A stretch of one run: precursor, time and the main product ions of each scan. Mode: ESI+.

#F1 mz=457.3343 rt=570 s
455.3367 100
175.0997 82
133.0723 78
171.1005 59
223.1216 41
171.0100 37

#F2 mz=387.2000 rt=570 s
387.1997 100
385.2592 31
385.3442 10
339.3454 9
169.0851 9
208.2181 6
219.0279 6
341.1915 6
371.2271 5
227.0932 5
224.0007 4
193.0617 4
385.3025 4
209.0138 4
371.2152 4

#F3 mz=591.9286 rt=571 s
310.3098 100
589.3478 49
283.2695 31
590.3698 29
589.3940 28
227.2113 26
589.5545 26
255.2300 25
591.9359 24
588.5527 23
311.3032 21
556.7786 20
98.9860 19
270.9964 19
588.3936 19
101.0588 18
115.0725 16
459.1349 16
447.3220 16
588.8795 16
531.3592 15
109.0997 14

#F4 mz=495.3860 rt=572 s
98.9846 100
267.1726 22
435.3610 20
457.3387 19
285.9336 10
87.0449 9
231.2169 9
493.5407 8
191.0484 7
319.8183 7
239.1447 7
167.0330 6
352.3445 6
152.0461 6
436.3679 6
269.0432 6
495.3886 6
116.9944 5
453.3281 5
157.1203 5
375.4441 5
289.1604 5

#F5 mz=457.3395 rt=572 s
188.0420 100
455.3435 95
455.2771 76
377.4593 69
454.4763 64
381.3075 60
221.1003 57
401.2920 57
455.5556 52
96.9174 50
133.1034 50
289.1266 45
411.2748 43

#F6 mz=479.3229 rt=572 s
98.9836 100
479.3244 47
267.1733 17
435.3651 15
124.9339 14
116.9929 12
436.3692 10
267.1429 6
191.0701 6
115.0736 5
113.1323 4
311.1277 4
465.4004 4
465.3533 4
172.8632 4
436.3209 3
476.2912 3
476.3476 3
256.2588 3
268.1811 3
437.3708 3
463.4071 3

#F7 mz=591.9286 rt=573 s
589.3629 100
310.3081 92
591.9208 86
87.0440 84
227.2007 69
588.8983 52
255.2323 49
283.2568 44
589.4373 43
499.0884 42
102.0808 38
214.1374 36
301.1899 36
99.0821 35
583.3995 34
588.5511 32
165.9160 29
284.8811 29
217.1239 28
588.3668 28
115.0750 26
164.9846 26

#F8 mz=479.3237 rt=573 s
98.9845 100
479.3242 69
116.9940 13
436.3639 10
311.1307 9
325.9350 8
435.3589 7
215.1314 6
125.0538 5
267.1697 5
229.2422 5
85.0967 4
437.3726 4
165.0622 4
183.1016 4
465.3592 4
476.3983 4
182.8945 4
278.1966 3
477.3657 3
463.3306 3
477.2325 3

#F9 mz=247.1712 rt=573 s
124.0867 100
189.1134 12
125.0906 11
80.9462 6
247.1686 6
230.8739 4
164.0689 4

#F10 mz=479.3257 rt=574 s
98.9839 100
479.3225 71
435.3605 26
311.1379 12
436.3611 12
465.3783 7
477.3145 7
116.9959 7
267.1701 6
133.0828 5
271.2686 5
420.1493 5
308.1170 4
198.0704 4
253.0413 4
154.9998 4
257.2972 3
285.1794 3
149.9620 3
259.8713 3
439.3176 3
434.3530 3

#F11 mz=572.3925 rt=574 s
572.3939 100
569.3260 19
87.0429 16
552.5325 12
157.1206 10
255.2415 9
186.1083 9
570.5656 8
81.0316 8
184.8906 7
570.4296 7
284.2878 7
553.5235 7
283.2720 7
569.9266 7
301.9644 6
395.2431 6
310.3279 6
229.8884 6
199.1693 6
569.5445 6
569.5752 6

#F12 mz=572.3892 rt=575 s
572.3932 100
87.0448 26
527.3524 17
570.4207 13
308.9699 10
555.5549 9
138.0881 8
222.1374 8
227.2089 8
570.3616 8
528.8192 8
569.3107 8
470.8173 7
284.3033 7
283.2613 6
400.2494 6
542.4219 6
239.2387 6
371.2268 6
205.1046 5
528.3607 5
531.2975 5

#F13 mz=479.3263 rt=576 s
479.3250 100
98.9848 93
435.3625 27
311.1408 9
267.1781 8
436.3575 7
87.0457 6
116.9975 5
268.1771 4
350.8200 4
437.3631 4
89.0601 3
111.1152 3
121.1029 3
303.2726 3
243.2413 3
420.2416 3
476.3082 3
476.3976 3
299.0636 3
439.1169 3
133.0867 3

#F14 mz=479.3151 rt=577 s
98.9844 100
267.1745 23
435.3536 14
116.9934 14
85.1009 9
87.0408 7
436.3682 5
311.1418 5
381.3308 5
477.3086 5
227.2000 5
268.1452 4
183.0982 4
415.8570 4
461.2786 4
190.9027 4
215.1478 3
268.1848 3
267.0919 3
124.9403 3
419.3189 3
177.0712 3

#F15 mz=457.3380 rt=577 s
457.3411 100
455.3083 8
289.1576 5
190.8907 4
319.1013 4
411.2615 4

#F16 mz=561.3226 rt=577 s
559.3828 100
561.3268 90
124.0894 37
310.3115 17
559.5091 11
99.0817 7
125.0884 6
101.0566 5
123.0795 5
401.2142 5
130.1227 5
299.3006 5
199.1717 5
240.9955 5
299.1451 5
281.2929 4
291.2390 4
175.1332 4
457.2719 4
259.1576 4
282.2766 4
348.8584 4

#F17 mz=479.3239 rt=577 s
98.9838 100
479.3240 95
267.1717 15
435.3594 10
436.3635 6
311.1320 6
267.1388 4
227.1933 4
435.9844 4
364.1526 4
477.3032 3
100.9873 3
116.9932 3
191.2049 3
310.2013 3
331.2646 3
334.4112 3
117.0903 3
205.0898 3
253.0410 3
470.1595 3
472.9839 3

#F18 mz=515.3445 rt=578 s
512.4966 100
513.3473 86
267.1745 67
193.1561 64
327.1831 64
490.8075 64
290.8221 62
469.3115 62
312.1766 59
468.4760 59
176.0641 57
247.0573 52
513.5215 50
216.8992 48
190.8999 45
265.1613 45
476.4846 40

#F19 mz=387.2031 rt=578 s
387.2002 100
385.2567 34
385.3167 17
341.1935 16
80.9492 10
385.1942 9
204.1346 8
93.0715 8
151.1468 8
223.0580 8
304.9650 7
339.3391 7
311.2229 7
283.1496 6
225.0428 6

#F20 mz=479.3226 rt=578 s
479.3241 100
98.9845 97
267.1726 13
435.3629 8
116.9932 8
124.9379 6
436.3642 6
268.1697 6
268.1584 5
435.3083 4
121.0120 4
226.2117 4
108.9864 4
203.0952 3
436.3247 3
101.0693 3
165.1423 3
361.1635 3
373.7941 3
89.0596 3
242.2549 3
121.1020 3

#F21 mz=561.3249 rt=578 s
561.3241 100
559.3867 82
310.3105 17
124.0867 13
559.5078 7
425.0207 6
515.3071 6
559.5421 5
479.3183 5
104.0785 5
282.2851 5
537.3704 5
299.2973 5
227.2105 5
545.0051 5
549.2088 4
559.3199 4
459.0528 4
126.0872 3
181.9079 3
558.4371 3
513.3465 3

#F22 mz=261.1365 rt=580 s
123.0421 100
188.1134 86
163.1039 72
105.0723 65
231.0302 65

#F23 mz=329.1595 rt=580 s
329.1568 100
327.2120 16
139.0711 11
158.9666 10
327.0423 10
90.9756 8
240.2736 8
235.8913 7
283.1538 6

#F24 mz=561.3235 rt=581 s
561.3223 100
559.3777 75
124.0870 44
559.5142 31
282.2785 21
515.3184 15
310.3107 12
283.2675 8
101.0989 8
346.7732 7
469.3134 6
163.9481 6
341.2072 6
184.1723 5
128.0667 5
248.0896 5
284.2998 5
520.9749 5
547.3219 5
441.2225 5
256.2681 5
558.4907 5

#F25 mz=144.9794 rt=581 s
121.9664 100
144.9817 60
131.9597 20
116.9670 8

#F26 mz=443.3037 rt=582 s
399.2362 100
441.2768 55
357.1683 38
110.0340 34
107.9682 31
191.9494 27
438.9766 26
283.0284 25
249.1331 24
400.2359 21
271.1987 20
441.3690 19

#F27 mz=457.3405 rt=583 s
457.3409 100
455.3346 11
190.8988 7
172.0831 6
165.0920 6
87.0445 6
217.9495 6
455.7139 6
189.0418 6
162.9949 5
165.0702 5
223.1321 5
80.0514 5
397.3344 4
455.2878 4
438.3943 3

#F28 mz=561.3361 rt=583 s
559.3827 100
124.0850 31
282.2800 25
310.3086 22
559.5037 16
559.2219 14
501.3874 14
139.0814 11
223.0863 10
101.0952 9
558.3723 8
123.1164 7
281.2977 7
515.3517 7
558.2758 7
282.2459 7
336.2640 7
515.3196 7
474.2646 6
516.3352 6
329.2597 6
505.2939 6

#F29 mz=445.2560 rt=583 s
443.3350 100
443.2917 50
399.2355 45
239.1517 28
263.1603 17
384.2314 17
279.0044 16
233.1056 16
163.1464 15
158.0187 14
412.3462 14
230.9977 13
397.2589 13
401.2434 12
341.1884 10
357.1822 10
371.2197 10
443.7498 10

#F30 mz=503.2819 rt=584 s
503.2839 100
501.3411 17
460.3500 9
501.3867 9
98.9859 7
459.3577 7
501.1508 7
83.0834 5
461.3606 5
87.0435 5
429.2932 5
500.3719 5
416.2415 4
458.2843 4
443.3009 4
412.9972 4
499.9241 4
149.1366 3
399.2420 3

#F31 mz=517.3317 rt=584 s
515.3553 100
479.3322 22
517.3377 18
515.2772 17
469.3127 10
480.3239 7
369.2226 7
171.1434 6
350.0821 6
84.0443 5
177.0669 5
469.1558 5
374.9980 5
503.3163 5
257.1036 4
209.0109 4
412.3451 4
98.9857 4
208.9115 4
515.2161 4
124.9440 4
255.2153 4

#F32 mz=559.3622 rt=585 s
556.3776 100
124.0884 68
515.3401 55
341.7066 54
557.3574 51
557.3861 42
470.3096 40
457.3397 36
557.2695 36
457.2707 34
203.1371 30
513.3297 30
87.0437 29
539.4977 29
335.2166 27
180.9138 26
516.3144 26
203.0549 24
98.9902 23
393.2233 23
310.3030 22
505.0890 22

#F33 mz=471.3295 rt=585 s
471.3296 100
468.3408 8
87.0458 7
406.0415 6
102.9535 6
189.8655 5
423.2040 5
184.8909 4
134.0883 4
469.1705 4
283.2479 4
466.5412 4
468.5378 4
308.8695 3

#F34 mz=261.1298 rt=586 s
261.1306 100
234.0828 8
238.8786 6

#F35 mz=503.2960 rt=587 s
501.3391 100
457.2738 61
254.9810 55
85.1031 42
333.9994 40
151.1487 39
349.9832 39
490.0644 39
501.7701 35
298.9760 34
175.1315 32
281.0415 32
401.2867 31
427.2346 31
345.1187 30
261.8979 29
291.1105 27
315.1012 23
482.4142 22
280.1886 21

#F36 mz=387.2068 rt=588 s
385.2492 100
341.1953 84
385.2899 68
95.0161 30
342.2083 26
371.2221 24
327.2478 21
83.0516 20
188.1515 20
325.1178 20
339.3519 20
331.2034 19
313.1984 17
342.7640 16
216.9195 15

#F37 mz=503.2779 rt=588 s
503.2819 100
457.2763 22
501.3522 19
383.2468 10
363.2121 10
501.2911 9
185.1318 9
97.0387 7
378.8234 7
465.0263 7
259.0883 7
417.1227 7
500.3380 6
272.8814 6
443.3338 5
500.3774 5
458.2979 5
501.4374 5
473.2111 4
347.3640 4

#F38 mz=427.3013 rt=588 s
427.2969 100
425.2905 11
403.2334 11
187.0244 10
404.9789 10
91.0673 9
137.0225 9
258.8795 8
340.8637 8
313.1599 6
398.0386 6

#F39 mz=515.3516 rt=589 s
515.3591 100
512.5063 6
497.3357 5
451.2989 5
283.2585 5
166.0917 5
512.2780 5
81.0314 4
471.7892 4
176.9656 4
327.1943 4
457.3548 3
369.2172 3
145.0990 3
201.0982 3
213.0370 3
513.0215 3
131.0698 3
87.0441 3
381.7994 3
388.1104 3
513.3500 2

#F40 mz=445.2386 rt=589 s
445.2361 100
399.2364 13
443.3352 11
443.3025 10
299.1445 9
301.1108 5
132.0668 5
107.9688 4
117.8454 4
376.9397 3
315.3159 3
233.0702 3
206.8747 3
301.9360 3
358.2868 3
377.2168 3
442.8903 3
359.0232 2

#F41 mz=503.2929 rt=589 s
457.2763 100
501.2999 52
501.3403 47
501.7034 42
226.9472 40
249.1449 38
353.2387 38
168.0723 34
282.1706 33
460.3733 33
131.0734 29
331.2107 27
400.2465 26
446.2475 26

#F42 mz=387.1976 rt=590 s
387.1974 100
385.2555 18
341.1932 11
341.7881 4
355.0699 4
216.9166 4
371.2218 4
302.9606 3
202.9884 3
385.0057 3
251.1979 2

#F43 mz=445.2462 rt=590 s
445.2415 100
443.3324 40
443.3033 40
399.2377 21
400.2324 13
107.9679 11
443.2455 9
218.9151 7
203.1863 7
191.1670 5
341.1861 5
433.4494 5
227.0429 4
227.1964 4
353.2085 4

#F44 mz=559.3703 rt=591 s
124.0877 100
515.3220 78
556.3740 59
87.0454 50
557.4195 41
557.3695 40
536.3660 31
458.2752 29
182.8924 26
352.7067 25
389.1892 25
557.6963 25
254.1393 24
311.2891 22
485.3028 22
556.9985 21
469.3048 20
519.0048 20
255.2422 19
556.4330 19
557.5102 19
261.1638 19

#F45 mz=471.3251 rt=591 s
471.3303 100
184.9863 8
469.3819 7
469.2533 5
288.0934 5
228.2001 4
212.1992 4
90.9745 4
252.1400 3
469.3377 3

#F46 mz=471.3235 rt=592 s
411.2110 100
428.2539 67
159.1165 58
208.9593 50
469.3203 48
133.0819 46
425.2403 44
310.9673 42
468.5301 42
268.1552 40
253.1388 38
308.2597 38
437.1386 38
306.8201 35

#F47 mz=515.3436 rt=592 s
515.3511 100
513.3294 8
513.2994 7
148.9648 7
512.5109 7
79.0546 5
190.9020 5
283.2545 5
496.3953 5
265.2673 4
358.2635 4
387.0169 4
381.3057 4
470.3058 4
513.4376 4
289.8342 4
381.7936 4
476.4122 4
302.7899 4
513.3657 3
513.5048 3
386.9886 3

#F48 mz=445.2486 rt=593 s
445.2442 100
443.3396 13
443.2966 11
399.2285 7
341.1929 6
140.0414 4
297.0650 4
194.9992 4
281.1064 4
279.0258 3
167.1072 3
395.9275 3
423.0020 3
401.2430 3
177.1115 3
400.1874 3

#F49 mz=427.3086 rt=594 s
427.3042 100
90.9766 9
126.1516 8
424.7574 6
371.2795 5
311.8389 4
340.0776 4
295.0639 4
82.9320 4

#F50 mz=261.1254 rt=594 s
215.0580 100

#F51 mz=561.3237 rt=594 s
561.3254 100
559.3796 82
559.5175 19
124.0847 13
310.3011 8
558.2379 6
515.3201 6
327.3305 6
479.3256 5
438.3870 4
457.2909 4
479.1751 4
160.9715 4
226.9477 4
328.9341 4
358.2775 4
510.0462 4
183.0716 4
426.8818 4
547.5574 3
175.0377 3
226.1231 3

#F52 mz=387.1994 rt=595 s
387.2011 100
341.1929 32
385.2958 21
385.2518 19
216.9834 8
254.2582 8
87.0423 6
150.1326 6
227.0872 6
324.3308 6
385.3481 6
342.1887 5
345.0182 4
218.9142 4
284.3185 4

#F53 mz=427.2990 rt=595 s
427.3015 100
424.4490 12
371.3038 9
292.2924 7
425.4514 6
425.2922 6
200.1984 4
284.7611 4
165.0832 4
235.2123 3
369.1577 3
425.4813 3

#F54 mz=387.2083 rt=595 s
341.1925 100
385.2814 99
385.2626 74
90.9757 47
184.8905 31
359.0794 31
222.1117 29
197.0753 27
132.9839 24
342.1622 24
348.0357 24
331.1476 22
231.0642 21
150.9283 17
341.0055 16

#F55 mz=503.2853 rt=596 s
503.2839 100
501.3082 20
457.2788 19
501.3495 17
399.2383 6
365.9704 6
441.7799 5
381.3014 4
458.9829 4
107.9619 4
466.0553 4
180.9964 4
353.2276 3
400.2282 3
500.3403 3
366.1856 3
458.2842 3
475.2855 3
484.3820 3

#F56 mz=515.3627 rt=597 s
515.3558 100
512.4930 17
513.4291 9
469.2628 8
479.3175 8
513.3796 8
346.9644 7
458.3532 7
513.3355 7
210.1437 6
513.2738 6
257.2588 6
140.0694 6
304.9807 5
285.1414 5
469.3547 5
512.3704 5
361.8378 5
513.4929 4
243.1258 4
290.7948 4
181.9454 4

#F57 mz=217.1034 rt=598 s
217.1052 100
136.0416 6
80.9409 5
151.9425 5

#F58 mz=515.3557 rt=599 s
515.3588 100
512.5086 9
513.3375 7
82.9522 6
512.3485 6
116.0811 5
308.8849 5
512.2662 4
469.3509 4
513.3834 4
469.3007 4
345.1489 4
283.2713 4
427.2763 4
405.9632 3
493.0004 3
457.3396 3
513.2609 3
256.2614 3
386.9742 3
309.1880 3
379.3382 3

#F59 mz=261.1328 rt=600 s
261.1329 100
231.0416 10
230.1378 7
90.9776 6
259.1107 6
191.8991 6
184.0708 5
135.0781 4

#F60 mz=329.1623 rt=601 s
263.9017 100
281.2893 89
327.2224 70
285.1489 68
87.0433 64
204.9815 62
231.1401 60
158.9662 51
190.9051 47
90.9747 45
308.8922 40
326.9501 36
326.9938 34

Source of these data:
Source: Homo sapiens
Mass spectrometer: maXis impact HD
Run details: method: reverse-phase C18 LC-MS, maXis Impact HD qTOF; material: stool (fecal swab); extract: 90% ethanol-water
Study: American Gut Phase 1 - Metabolomics
MassIVE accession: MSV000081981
